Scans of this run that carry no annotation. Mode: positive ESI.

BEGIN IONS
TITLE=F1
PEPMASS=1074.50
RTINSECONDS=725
274.0936 506
1052.6292 671
1053.1500 396
1054.0029 420
1054.2909 395
1056.9674 445
1057.1204 639
1057.3972 999
1057.6548 856
1057.9028 676
1058.1553 517
1059.4408 420
1061.6606 386
1062.2032 671
1062.6449 373
1063.1473 447
1068.1809 436
1068.3986 955
1068.6604 824
1068.9130 955
1069.3927 412
1070.8256 435
END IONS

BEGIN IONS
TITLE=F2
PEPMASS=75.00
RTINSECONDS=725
51.0174 52
53.0000 170
53.0359 35
54.0337 62
55.0528 100
56.0499 14
58.0654 77
59.0483 999
60.0490 19
60.0791 173
61.0356 139
67.0517 40
69.0448 153
70.0648 118
72.0429 41
72.0773 21
73.0621 16
END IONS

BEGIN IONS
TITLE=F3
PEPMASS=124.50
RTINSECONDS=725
55.0543 61
57.0547 67
58.0651 398
59.0496 391
59.0723 193
65.0387 199
67.0542 119
69.0717 56
70.0652 86
72.0822 124
73.0640 125
77.0401 85
84.9608 63
93.0385 56
107.0688 76
108.0821 71
109.0129 102
114.0945 109
118.0865 999
119.0929 87
121.0331 171
122.0940 91
END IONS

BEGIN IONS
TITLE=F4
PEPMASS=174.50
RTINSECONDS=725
58.0645 293
84.9600 461
91.0555 414
114.9630 502
127.0777 337
128.0628 422
131.0880 329
133.1054 401
135.0470 824
142.9925 618
145.0913 536
149.0246 999
149.1132 352
151.1137 324
152.1460 384
153.1351 326
156.0824 300
158.1522 392
159.0847 424
162.1160 366
163.0415 583
170.1008 392
END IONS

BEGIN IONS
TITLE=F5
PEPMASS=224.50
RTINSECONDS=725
81.0714 210
91.0552 282
93.0699 315
95.0859 310
111.1189 217
121.0634 207
121.1020 271
129.0695 244
137.0938 219
141.0025 234
147.1208 206
149.0223 999
159.0676 260
163.1465 223
180.1753 391
205.1570 870
206.1617 245
208.1705 620
209.1726 213
219.1757 232
220.1808 365
222.1865 220
END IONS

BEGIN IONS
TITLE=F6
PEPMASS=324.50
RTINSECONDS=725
85.0274 173
112.8932 117
212.0950 121
213.1000 103
215.1137 97
227.1136 136
240.0857 101
241.0947 436
242.1020 155
255.1118 560
255.1583 96
256.1146 113
269.1196 133
283.1069 966
284.1054 201
299.1361 107
302.2304 157
314.2295 567
315.1314 999
315.2340 151
316.1358 230
317.1263 155
END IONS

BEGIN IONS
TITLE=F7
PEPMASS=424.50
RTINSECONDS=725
112.8959 339
149.0246 215
221.0881 280
237.1489 246
239.0880 220
308.1669 219
339.2695 316
341.0140 253
385.3096 537
386.3128 235
402.2820 503
403.3176 502
404.1369 263
404.3298 229
405.2271 388
408.2001 252
409.2050 507
410.2758 324
411.1759 312
413.1669 244
414.2998 999
415.2472 336
END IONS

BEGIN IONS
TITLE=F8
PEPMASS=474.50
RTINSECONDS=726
147.0676 244
221.0849 378
281.0559 214
295.1063 301
309.2138 217
341.0193 912
342.0224 330
369.1189 494
429.0914 678
430.0946 324
445.1231 999
446.1247 465
447.1171 343
453.2065 577
455.2167 231
457.1765 300
459.1832 260
461.1704 232
462.1510 472
463.1495 282
465.2658 213
469.2642 242
END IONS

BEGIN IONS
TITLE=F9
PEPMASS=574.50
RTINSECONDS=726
89.0584 274
133.0864 828
177.1108 512
221.1383 372
243.1499 254
355.2596 994
357.2759 261
373.2713 929
374.2725 266
385.3087 999
403.3271 393
520.3306 330
543.3320 312
554.2271 433
555.2411 282
555.3528 238
559.2576 231
561.2452 266
561.3454 816
562.3434 490
563.2967 628
569.2166 284
END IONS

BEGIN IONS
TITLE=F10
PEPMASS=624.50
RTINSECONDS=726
133.0853 312
177.1113 197
355.0665 295
385.3111 999
386.3137 310
403.3177 660
421.3296 231
439.3427 260
461.3253 192
561.3361 301
579.3475 385
597.3560 345
605.2929 239
606.2816 204
607.2955 332
610.1800 635
611.1840 419
612.1818 223
613.1831 190
615.3730 578
616.3768 334
618.3853 191
END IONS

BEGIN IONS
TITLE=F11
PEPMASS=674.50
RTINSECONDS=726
133.0860 50
177.1137 44
429.0926 68
464.2846 61
465.2950 43
477.2974 148
478.2966 48
650.3414 45
651.2965 61
652.3375 45
653.3307 999
654.3339 354
655.3298 187
656.3428 60
657.2479 50
660.3415 59
662.2821 50
663.2786 42
665.3490 55
667.3544 92
668.2594 42
669.2989 56
END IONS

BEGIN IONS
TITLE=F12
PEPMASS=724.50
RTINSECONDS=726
89.0594 419
133.0849 999
177.1141 589
385.1127 585
515.1119 495
675.3145 565
691.2859 619
699.3009 492
703.1880 611
703.7822 579
704.4249 462
710.9453 465
711.1187 564
711.2799 678
713.3652 694
715.2895 448
718.2964 500
718.4509 565
718.7795 465
719.4258 551
721.2146 568
722.3702 418
END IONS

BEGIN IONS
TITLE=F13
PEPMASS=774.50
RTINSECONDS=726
281.0450 65
604.7847 109
633.7450 63
718.6589 58
731.6896 999
732.6806 176
751.1844 62
751.3006 69
754.3693 71
755.3566 69
757.3914 86
758.2273 141
758.5517 72
759.2139 69
759.5640 57
760.2023 100
761.2019 67
761.2729 62
762.4641 64
765.2487 105
770.4684 96
770.6782 79
END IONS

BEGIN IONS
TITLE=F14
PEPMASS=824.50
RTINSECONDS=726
133.0845 202
177.1142 110
731.6898 533
732.7107 120
777.6901 999
778.7140 113
804.3348 119
805.3015 111
805.4969 100
805.7084 111
806.4376 96
809.2330 115
814.3189 135
814.5046 131
815.3126 127
815.6486 193
817.4443 109
819.7037 108
820.4752 147
822.9160 101
824.5059 108
END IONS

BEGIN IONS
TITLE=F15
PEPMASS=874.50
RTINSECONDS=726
274.0937 452
850.5305 488
851.7337 451
852.3831 704
852.9818 467
853.9304 505
854.1340 597
854.5416 433
858.3413 654
858.5419 819
858.7466 999
858.9434 725
859.1505 490
859.5522 453
861.0363 470
862.3049 434
862.9007 512
863.5310 506
867.1356 602
867.3285 581
868.5484 711
871.5433 456
END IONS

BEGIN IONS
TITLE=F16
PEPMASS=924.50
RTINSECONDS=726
660.3881 692
888.1979 642
898.5511 587
901.4615 702
902.1933 782
904.5214 565
905.5331 621
906.7760 942
907.4398 596
907.7336 999
909.3521 567
909.9583 594
910.1558 889
910.5555 598
911.4486 595
912.2385 619
912.5767 706
914.5645 976
917.9501 648
920.4040 788
921.5442 819
END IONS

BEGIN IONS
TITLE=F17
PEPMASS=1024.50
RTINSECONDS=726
1001.6253 734
1002.3669 786
1005.0047 496
1006.1910 646
1007.6085 581
1009.8403 515
1010.2041 463
1011.2914 513
1011.6378 565
1013.1185 671
1013.3985 980
1013.6306 999
1013.8984 602
1015.7491 478
1016.6423 911
1017.4539 481
1017.6458 549
1017.8851 514
1019.5385 500
1021.6246 534
1022.5399 638
1022.9606 606
END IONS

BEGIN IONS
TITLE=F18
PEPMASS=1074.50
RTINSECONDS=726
274.0934 594
1051.6357 379
1052.3826 367
1052.6295 542
1055.2906 404
1057.1489 512
1057.4120 999
1057.6527 858
1057.9009 987
1058.1523 463
1058.2104 428
1058.4176 595
1062.8937 679
1063.1171 381
1064.8950 403
1066.8313 381
1068.1575 536
1068.4076 694
1068.6653 767
1068.9054 861
1069.1692 716
1069.4370 465
END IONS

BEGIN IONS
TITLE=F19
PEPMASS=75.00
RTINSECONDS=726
51.0216 28
53.0033 208
53.0408 56
55.0567 101
56.0523 48
58.0311 25
59.0502 999
60.0525 26
60.0803 25
61.0335 228
65.0372 47
69.0451 194
70.0641 97
END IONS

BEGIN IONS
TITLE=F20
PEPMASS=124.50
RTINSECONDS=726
58.0329 80
58.0661 826
59.0499 530
59.0735 260
65.0401 228
69.0716 75
70.0662 108
72.0820 185
73.0661 116
77.0384 236
79.0523 81
82.0695 87
91.0533 123
92.0585 80
103.0521 78
107.0739 120
108.0821 81
109.0123 134
114.0928 90
115.0820 140
118.0879 999
121.0295 156
END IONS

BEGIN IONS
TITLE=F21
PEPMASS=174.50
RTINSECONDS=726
79.0550 326
84.9603 306
93.0626 278
105.0696 384
107.0851 316
117.0597 273
121.0261 269
133.0683 232
135.0434 760
142.9918 250
143.0675 239
149.0239 999
150.0270 278
153.0650 227
158.0908 329
159.0892 264
162.1147 421
163.0355 345
165.0894 313
170.0982 387
171.1074 340
171.1502 263
END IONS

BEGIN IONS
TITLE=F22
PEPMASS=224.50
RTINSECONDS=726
69.0690 128
93.0693 128
95.0840 139
121.1006 126
131.0861 107
149.0230 431
159.0640 273
163.1480 282
165.0546 156
173.1334 106
177.0548 178
180.1739 510
181.1604 152
183.0967 138
198.1864 123
205.1558 490
207.1573 112
208.1685 999
209.1140 123
209.1702 265
217.1042 110
220.1779 136
END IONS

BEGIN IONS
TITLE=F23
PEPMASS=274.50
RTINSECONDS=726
57.0695 19
119.0838 15
120.0453 17
121.0263 38
146.0210 21
149.0223 999
150.0245 116
161.0978 19
167.0761 17
185.1204 21
205.0842 73
206.0885 17
221.1183 23
226.1782 15
252.1567 17
255.1832 18
256.2695 20
261.0839 25
266.1710 108
267.1074 18
267.1793 38
271.1438 15
END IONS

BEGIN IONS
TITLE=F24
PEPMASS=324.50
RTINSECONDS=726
85.0283 207
112.8949 123
210.0956 93
212.0993 131
213.1065 110
215.1175 84
227.1208 144
240.0900 109
241.0975 290
255.1136 619
255.1588 193
256.1197 82
283.1082 940
284.1095 157
285.1241 89
302.2320 124
312.2244 104
314.2344 656
315.1346 999
315.2402 203
316.1352 125
317.1388 160
END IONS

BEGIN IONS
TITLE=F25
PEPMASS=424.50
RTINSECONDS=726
114.8936 162
149.0186 170
385.3063 388
400.2485 169
401.1393 226
401.2358 201
402.2776 327
403.3134 450
405.1755 202
407.2875 188
409.1929 549
410.2019 299
411.1867 259
412.1275 187
412.2694 172
413.1486 252
414.2975 999
415.1223 199
415.3115 300
416.2550 204
419.1870 181
419.2704 183
END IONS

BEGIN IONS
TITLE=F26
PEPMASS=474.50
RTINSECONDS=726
147.0636 272
207.0330 210
221.0819 432
244.1908 180
281.0473 244
295.0996 288
324.9805 208
341.0143 771
342.0158 239
359.1593 303
369.1221 372
429.0857 655
430.0818 244
431.0859 186
443.1426 190
445.1190 999
446.1191 350
456.2775 197
459.1645 216
460.1749 222
462.1537 379
464.2829 193
END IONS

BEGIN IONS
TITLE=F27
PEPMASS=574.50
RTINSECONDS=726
89.0607 441
131.0724 243
133.0869 810
177.1144 675
221.1384 254
337.2519 243
355.2662 999
356.2684 322
373.2743 704
374.2907 256
385.3111 793
543.3448 362
551.1984 256
552.2141 295
554.2466 495
555.2485 469
556.2489 284
559.2400 369
561.2785 285
561.3458 727
562.4724 242
569.2533 391
END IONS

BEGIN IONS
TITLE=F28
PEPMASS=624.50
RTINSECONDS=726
89.0605 262
133.0879 334
177.1142 240
355.0722 355
385.3128 999
386.3169 318
403.3246 505
404.3292 186
414.3015 268
421.3282 220
439.3434 212
461.3251 198
561.3459 218
579.3561 212
597.3705 255
598.3749 201
605.3039 251
610.1818 554
611.1830 269
612.1851 201
615.3694 393
616.3740 395
END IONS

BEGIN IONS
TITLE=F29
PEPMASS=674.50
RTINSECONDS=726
133.0851 47
464.2829 102
465.2916 49
477.2968 136
650.3259 52
651.3367 120
652.3250 65
653.3294 999
654.3334 410
655.3293 232
656.3468 61
657.2154 67
657.3375 54
661.2554 71
662.2943 63
663.2939 49
664.2882 53
665.3195 52
667.3515 80
668.2736 58
668.3427 50
671.4084 58
END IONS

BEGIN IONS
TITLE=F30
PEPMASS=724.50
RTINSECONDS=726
89.0589 416
133.0847 695
177.1140 509
221.1399 354
369.1428 347
385.1196 516
675.3035 403
691.2838 517
698.7911 435
701.3124 545
701.3666 599
701.5635 382
703.2059 519
711.1104 371
711.2881 537
715.2987 441
718.2829 498
718.4467 415
718.6181 443
718.7951 387
720.2699 360
721.2150 999
END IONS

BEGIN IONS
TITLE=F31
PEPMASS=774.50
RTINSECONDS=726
133.0837 48
604.7789 84
633.7614 102
731.6838 999
732.6779 142
751.2457 48
751.4008 70
752.4625 74
755.3716 55
757.3448 72
758.2274 83
758.5721 61
759.2137 63
760.2234 129
761.4675 68
763.2662 48
765.2308 59
765.4489 66
767.4289 48
768.8337 90
769.4803 55
770.2620 70
END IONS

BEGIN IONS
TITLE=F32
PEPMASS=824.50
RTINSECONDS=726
133.0852 134
177.1112 125
731.6797 464
777.6976 999
778.6872 137
802.3199 113
803.4719 112
805.7125 94
807.3255 90
809.6480 123
810.3262 94
810.5233 101
811.3656 103
812.3646 117
814.1153 94
814.3203 98
814.5108 130
815.6390 208
820.3153 104
821.4011 94
822.2553 91
822.4919 95
END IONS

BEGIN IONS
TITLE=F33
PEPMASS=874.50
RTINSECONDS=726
853.9260 351
854.4537 220
855.5329 220
857.1310 280
858.1381 406
858.3304 804
858.5456 999
858.7313 388
858.9365 247
859.1235 263
859.3303 247
859.6957 212
860.3508 310
862.3506 298
866.5257 300
866.9590 300
867.1447 426
867.3429 319
867.5435 470
867.7426 435
868.5303 239
871.7214 240
END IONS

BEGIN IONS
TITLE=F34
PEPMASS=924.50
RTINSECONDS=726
796.3172 702
898.2177 774
900.5632 800
902.4182 614
906.7739 672
907.5001 642
908.2311 644
908.9991 673
910.5668 784
911.7402 813
912.1337 644
913.6132 999
914.2178 595
914.8245 707
915.0844 916
916.0911 945
919.9142 867
920.5746 597
920.9908 761
921.5710 923
921.7554 816
922.5567 839
END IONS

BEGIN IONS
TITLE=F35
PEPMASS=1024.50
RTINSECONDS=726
960.0205 436
1002.3749 768
1002.6285 752
1002.8709 673
1003.1350 449
1007.9718 482
1008.5200 480
1009.8024 546
1010.1360 513
1011.4088 433
1013.4692 450
1013.6426 999
1013.8192 548
1013.8843 451
1015.3707 416
1015.8587 418
1016.7992 726
1017.0134 434
1019.1204 468
1020.7269 470
1021.5426 467
1022.5328 470
END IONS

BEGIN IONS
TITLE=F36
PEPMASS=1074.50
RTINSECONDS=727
274.0938 500
657.2510 402
1051.5018 417
1051.6420 485
1053.3887 417
1057.1479 439
1057.2749 406
1057.4116 724
1057.6599 689
1057.9172 723
1058.1649 758
1058.8994 404
1062.0516 553
1065.6378 406
1068.1573 489
1068.4191 999
1068.6631 693
1068.9204 772
1069.1724 375
1069.4038 533
1069.6439 419
1072.2878 474
END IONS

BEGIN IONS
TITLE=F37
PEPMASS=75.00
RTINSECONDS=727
51.0266 15
53.0043 107
53.0393 55
55.0497 61
58.0690 85
59.0499 999
60.0468 17
60.0782 58
61.0303 51
61.0411 59
69.0452 149
70.0657 32
72.0428 41
73.0661 18
END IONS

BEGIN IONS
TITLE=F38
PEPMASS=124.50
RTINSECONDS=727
51.0236 117
55.0528 133
58.0647 932
59.0479 254
59.0714 212
65.0388 288
70.0627 99
72.0788 126
73.0639 217
77.0393 135
79.0538 100
84.9582 94
91.0552 147
92.0504 84
93.0627 98
103.0579 160
114.0913 98
118.0859 999
119.0364 85
119.0885 85
122.0788 119
122.0949 90
END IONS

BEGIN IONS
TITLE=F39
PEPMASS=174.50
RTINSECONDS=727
77.0392 278
79.0526 309
103.0522 350
107.0845 292
109.1011 374
119.0763 438
121.0263 335
128.0633 320
129.0701 296
130.0659 371
131.0916 273
135.0423 999
147.0725 340
149.0221 824
151.1144 428
156.0848 352
158.0935 369
159.0633 327
161.1009 386
162.1121 360
163.0394 333
170.0936 370
END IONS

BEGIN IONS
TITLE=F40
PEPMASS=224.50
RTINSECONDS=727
55.0538 177
69.0685 98
79.0533 85
81.0695 139
83.0853 123
93.0694 142
95.0854 125
97.1007 78
107.0843 87
109.1004 80
121.0988 142
131.0838 74
149.0235 165
159.0634 101
163.1480 289
173.1316 107
180.1749 598
181.1595 243
198.1856 169
205.1590 164
208.1693 999
209.1652 263
END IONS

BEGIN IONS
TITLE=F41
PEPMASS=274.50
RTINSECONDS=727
57.0706 22
112.8959 22
121.0296 33
129.0714 26
149.0248 999
150.0268 96
161.0968 24
179.0731 25
201.0492 55
205.0864 55
223.1009 28
226.1785 22
227.1875 19
251.1546 31
255.1736 21
257.1734 18
261.0606 18
261.0934 20
265.1600 17
266.1746 259
267.1760 59
270.2841 26
END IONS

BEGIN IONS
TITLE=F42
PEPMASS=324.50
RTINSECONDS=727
85.0278 134
112.8976 69
210.0917 65
212.0957 117
213.1040 76
227.1168 111
240.0900 85
241.1004 301
255.1139 484
255.1591 139
283.1090 811
284.1114 183
285.1238 91
299.1460 72
301.1477 147
302.2366 90
311.1341 87
314.2332 633
315.1352 999
315.2385 131
316.1389 177
317.1161 76
END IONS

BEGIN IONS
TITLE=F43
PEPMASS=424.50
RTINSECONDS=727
112.8932 220
159.1170 204
207.0358 246
221.0822 442
296.1007 193
367.3033 259
385.3072 779
401.2190 261
402.2837 515
403.3246 497
407.1726 307
407.3175 216
409.1953 911
410.1168 199
412.2830 192
413.2106 327
414.2975 999
415.2421 395
415.3087 294
417.1933 329
419.1395 193
421.2310 268
END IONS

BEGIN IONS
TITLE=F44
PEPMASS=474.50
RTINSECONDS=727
147.0648 354
207.0300 247
221.0817 376
226.1759 332
244.1920 386
281.0500 216
295.1006 328
341.0169 728
342.0191 265
359.1574 261
369.1179 264
429.0876 732
430.0876 355
431.0807 263
445.1152 800
446.1256 338
453.2045 370
457.1790 269
459.1734 355
465.3345 999
466.3300 315
467.3344 243
END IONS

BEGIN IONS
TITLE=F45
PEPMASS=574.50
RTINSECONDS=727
89.0601 390
133.0867 875
177.1138 639
199.1280 434
221.1418 375
355.2663 999
356.2686 301
373.2755 700
385.3102 898
386.3163 248
543.3332 422
553.2439 243
557.2864 374
559.3015 393
560.4443 413
561.3351 850
562.3487 334
563.2894 351
564.2271 246
564.3541 272
567.2787 255
569.2948 291
END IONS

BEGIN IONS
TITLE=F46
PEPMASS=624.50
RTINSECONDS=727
89.0595 182
133.0869 429
177.1134 284
355.0719 406
385.3131 999
386.3150 339
403.3213 574
414.3015 330
421.3323 189
432.3103 271
439.3428 182
450.3206 224
461.3254 215
561.3416 225
579.3588 357
597.3730 246
605.2819 273
610.1820 607
611.1820 304
612.1868 234
615.3755 327
616.3691 510
END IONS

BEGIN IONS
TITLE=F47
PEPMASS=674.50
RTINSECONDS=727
133.0853 46
177.1108 50
355.0697 49
429.0904 45
464.2773 78
477.2906 153
478.3013 49
650.3311 126
651.3253 173
652.3392 63
653.3318 999
654.3331 340
655.3319 202
657.2239 46
660.2900 56
661.2584 85
662.2784 72
663.2528 50
664.3036 52
665.3318 75
667.3339 69
668.2729 69
END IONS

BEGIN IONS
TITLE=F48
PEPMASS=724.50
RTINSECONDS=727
89.0583 504
133.0847 997
177.1111 999
385.1128 562
515.1090 614
701.3785 484
702.4058 728
703.1809 489
703.2861 397
703.6163 595
705.2019 734
708.4476 457
710.9518 460
711.2707 507
711.4225 629
713.2595 383
715.3749 371
717.3802 633
718.4501 572
719.2877 462
721.2125 820
722.2064 387
END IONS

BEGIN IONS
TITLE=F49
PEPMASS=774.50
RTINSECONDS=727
604.7711 64
633.7666 109
731.6865 999
732.6877 178
752.4529 95
755.3797 63
756.3896 43
758.2149 98
758.5870 56
759.2242 89
759.3845 52
759.5968 76
760.2429 46
760.6899 67
761.1985 48
761.3481 59
765.2460 65
766.4590 55
767.1967 54
768.4777 55
770.2737 48
771.3379 85
END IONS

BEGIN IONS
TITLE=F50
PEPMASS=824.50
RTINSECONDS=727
133.0880 79
731.6847 355
732.6969 87
777.6975 999
778.7079 147
805.5150 112
808.8403 83
809.3376 77
810.3312 74
810.4894 77
811.6743 89
812.5162 92
813.5132 86
814.3217 112
814.4985 83
815.6726 175
816.4609 100
819.5178 74
820.8565 86
822.0153 89
END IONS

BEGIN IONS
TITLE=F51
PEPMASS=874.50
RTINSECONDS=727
133.0849 394
177.1130 413
853.5766 618
854.3406 497
856.1227 393
857.3779 563
857.5287 355
858.1378 367
858.3452 999
858.5391 710
858.7377 579
858.9388 816
859.1364 552
862.7444 316
863.1221 316
864.5463 436
866.5320 411
867.1505 568
867.3443 583
867.5396 637
867.7400 357
867.9499 583
END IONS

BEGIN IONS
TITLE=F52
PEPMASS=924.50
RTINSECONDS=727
900.7560 655
904.6479 762
906.5585 606
906.8054 575
908.2512 733
910.1716 733
910.5649 999
911.3924 552
912.2950 734
912.9357 630
913.5684 786
914.1783 575
915.4543 629
916.6945 633
917.2725 762
918.7169 896
918.8900 633
920.4839 869
922.0175 795
922.2578 554
END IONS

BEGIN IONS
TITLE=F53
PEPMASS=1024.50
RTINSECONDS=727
1001.3882 831
1001.6208 675
1002.1200 862
1002.3818 769
1002.6219 908
1002.8845 930
1003.1055 789
1008.0849 673
1008.3695 951
1008.5721 768
1009.1968 999
1010.4427 656
1010.9696 795
1011.6251 654
1012.6313 771
1013.1379 774
1013.6423 750
1015.1842 727
1017.2022 916
1018.8573 791
1019.0696 747
1022.5413 893
END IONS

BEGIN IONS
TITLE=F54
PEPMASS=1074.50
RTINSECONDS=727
274.0927 593
292.1064 300
657.2402 297
1043.6262 313
1045.2493 301
1051.8694 335
1052.3311 345
1057.0571 275
1057.1626 367
1057.4045 672
1057.6633 999
1057.9091 623
1058.1759 316
1063.3779 447
1063.6404 307
1065.8425 347
1068.1567 339
1068.4124 603
1068.6606 676
1068.9141 522
1069.4097 370
1069.9320 379
END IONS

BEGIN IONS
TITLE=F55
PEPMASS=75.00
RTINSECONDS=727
51.0195 19
53.0006 44
53.0362 93
55.0552 35
56.0478 70
56.9631 63
59.0479 999
60.0445 45
60.0802 152
61.0235 16
61.0365 105
62.0215 42
65.0379 22
66.0429 33
69.0416 134
70.0666 45
72.0790 34
END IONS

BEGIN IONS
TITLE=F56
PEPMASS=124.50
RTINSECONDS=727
55.0522 69
58.0307 58
58.0643 442
59.0481 165
59.0707 107
60.0445 64
65.0373 198
69.0700 46
70.0633 93
72.0779 90
86.0940 86
91.0538 102
93.0371 67
103.0487 47
108.0754 106
109.0735 57
114.0924 88
116.0563 90
118.0594 61
118.0842 999
119.0876 233
121.0258 112
END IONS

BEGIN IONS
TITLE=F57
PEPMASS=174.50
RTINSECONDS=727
81.0698 291
84.0825 227
84.9596 237
91.0556 399
105.0697 283
110.0638 269
114.9613 235
115.0562 275
128.0640 237
131.0770 283
133.0660 384
135.0468 807
136.0495 288
142.9964 420
149.0258 999
152.0640 233
152.1421 257
153.0853 257
158.1547 227
162.1108 313
163.0412 437
171.1518 248
END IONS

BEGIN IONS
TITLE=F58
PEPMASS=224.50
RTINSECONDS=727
55.0546 140
57.0697 80
67.0545 80
69.0707 100
79.0552 108
81.0703 164
83.0862 145
93.0706 116
95.0856 147
97.1014 93
107.0868 85
121.1019 114
149.0234 184
159.0653 81
163.1494 347
173.1327 113
180.1758 627
181.1620 292
198.1862 172
205.1601 147
208.1700 999
209.1605 368
END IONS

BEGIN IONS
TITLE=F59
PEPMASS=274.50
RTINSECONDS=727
57.0713 24
121.0287 43
146.0264 25
149.0245 999
150.0268 138
151.0341 17
161.0970 21
179.0687 21
191.1074 18
201.0454 19
203.1110 20
205.0863 75
226.1842 35
251.1504 19
252.1334 19
257.0791 21
258.1764 23
259.2096 17
261.0892 26
265.1380 24
266.1739 390
267.1767 66
END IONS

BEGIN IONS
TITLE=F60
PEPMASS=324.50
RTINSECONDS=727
85.0271 253
191.1038 103
212.0951 97
213.1028 140
227.1171 174
240.0923 153
241.0957 504
255.1124 843
255.1578 124
256.1131 178
269.1252 131
283.1069 997
284.1076 225
285.1213 104
301.1506 112
302.2289 153
314.2319 999
315.1309 915
315.2356 154
316.1331 255
317.1433 151
321.1293 102
END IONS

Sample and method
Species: Homo sapiens
Mass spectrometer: TripleTOF 5600+
Material: serum
Clinical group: NASH without carcinoma
Method: SWATH positive mode
Dataset: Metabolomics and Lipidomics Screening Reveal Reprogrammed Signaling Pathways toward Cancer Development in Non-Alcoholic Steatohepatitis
